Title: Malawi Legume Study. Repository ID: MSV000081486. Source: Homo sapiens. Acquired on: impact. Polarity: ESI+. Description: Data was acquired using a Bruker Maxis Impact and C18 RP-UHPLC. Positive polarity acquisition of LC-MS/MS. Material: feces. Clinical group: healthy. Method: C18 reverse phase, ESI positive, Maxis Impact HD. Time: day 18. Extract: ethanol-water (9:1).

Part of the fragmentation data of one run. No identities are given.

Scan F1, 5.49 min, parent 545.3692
peakList = [(545.367, 999), (509.310, 87), (435.931, 91), (432.995, 91), (389.248, 85), (383.040, 106), (381.266, 81), (339.018, 94), (338.116, 81), (316.979, 69), (178.075, 85), (171.112, 81), (169.054, 66), (135.115, 81), (118.076, 81), (117.087, 69), (99.079, 127), (75.047, 133)]

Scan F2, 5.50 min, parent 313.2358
peakList = [(313.234, 501), (295.224, 33), (253.944, 31), (150.064, 72), (149.059, 999), (125.033, 40)]

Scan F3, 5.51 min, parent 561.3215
peakList = [(561.327, 999), (559.266, 95), (543.257, 59), (536.839, 68), (518.995, 71), (515.315, 76), (467.255, 68), (464.069, 66), (401.106, 66), (338.122, 78), (337.101, 61), (306.973, 68), (270.150, 56), (243.016, 56), (220.028, 64), (177.024, 59), (126.125, 59), (87.042, 71)]

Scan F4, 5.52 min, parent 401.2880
peakList = [(401.286, 999), (399.306, 192), (385.350, 71), (384.343, 89), (381.748, 86), (301.139, 81), (287.899, 69), (274.932, 71), (267.058, 84), (252.248, 98), (223.166, 79), (187.024, 74), (149.130, 64), (137.063, 84), (136.004, 89), (133.070, 79), (115.958, 84), (80.952, 91)]

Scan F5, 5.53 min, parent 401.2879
peakList = [(401.288, 999), (399.310, 117), (399.267, 87), (399.235, 54), (391.701, 71), (391.183, 49), (384.315, 44), (380.269, 47), (375.395, 61), (355.115, 44), (326.196, 54), (319.234, 42), (298.939, 47), (292.100, 51), (278.962, 58), (256.218, 44), (207.018, 51), (182.971, 46)]

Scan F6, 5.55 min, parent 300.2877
peakList = [(284.301, 89), (283.282, 251), (282.279, 999), (282.221, 62), (265.279, 53), (264.263, 61), (252.272, 149), (248.875, 37), (245.228, 43), (243.142, 33), (239.067, 30), (225.195, 42), (198.075, 32), (196.093, 49), (176.086, 35), (149.092, 30), (97.094, 36)]

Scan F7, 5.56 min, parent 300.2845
peakList = [(300.287, 97), (284.287, 67), (283.286, 134), (282.278, 999), (282.235, 45), (265.259, 71), (264.253, 37), (259.007, 34), (253.276, 51), (252.276, 163), (232.091, 45), (202.142, 35), (180.103, 34), (153.082, 37), (142.131, 32), (128.155, 35), (96.089, 37), (81.071, 97)]

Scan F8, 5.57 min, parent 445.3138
peakList = [(445.310, 999), (443.702, 75), (443.323, 137), (437.210, 78), (426.273, 148), (400.900, 70), (373.192, 78), (352.902, 78), (318.961, 70), (296.054, 83), (273.061, 67), (256.082, 75), (215.144, 67), (198.143, 88), (169.095, 80), (159.119, 67), (105.033, 67), (84.080, 91)]

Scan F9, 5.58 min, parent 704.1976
peakList = [(704.200, 999), (674.048, 149), (642.039, 235), (631.054, 163), (513.159, 235), (512.156, 725), (511.157, 581), (510.145, 773), (456.085, 255), (454.092, 183), (422.957, 187), (365.133, 211), (348.052, 216), (346.034, 331), (291.238, 183), (278.124, 163), (184.076, 586), (168.942, 163)]

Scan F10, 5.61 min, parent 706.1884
peakList = [(706.189, 999), (704.195, 685), (532.159, 191), (528.160, 163), (514.144, 166), (513.147, 168), (512.140, 348), (511.151, 177), (511.092, 91), (510.151, 659), (461.172, 103), (456.081, 205), (349.034, 111), (348.029, 94), (346.034, 274), (326.082, 97), (184.073, 151), (184.047, 97)]

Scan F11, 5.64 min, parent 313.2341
peakList = [(313.236, 447), (266.097, 34), (265.007, 30), (149.060, 999), (105.032, 112)]

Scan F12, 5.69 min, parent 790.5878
peakList = [(790.595, 999), (773.576, 292), (722.865, 434), (658.744, 245), (642.360, 339), (634.430, 245), (601.925, 368), (563.897, 264), (511.654, 245), (454.025, 245), (404.204, 254), (339.264, 236), (337.118, 320), (244.908, 245), (184.070, 405), (170.940, 236), (117.089, 528), (99.078, 339)]
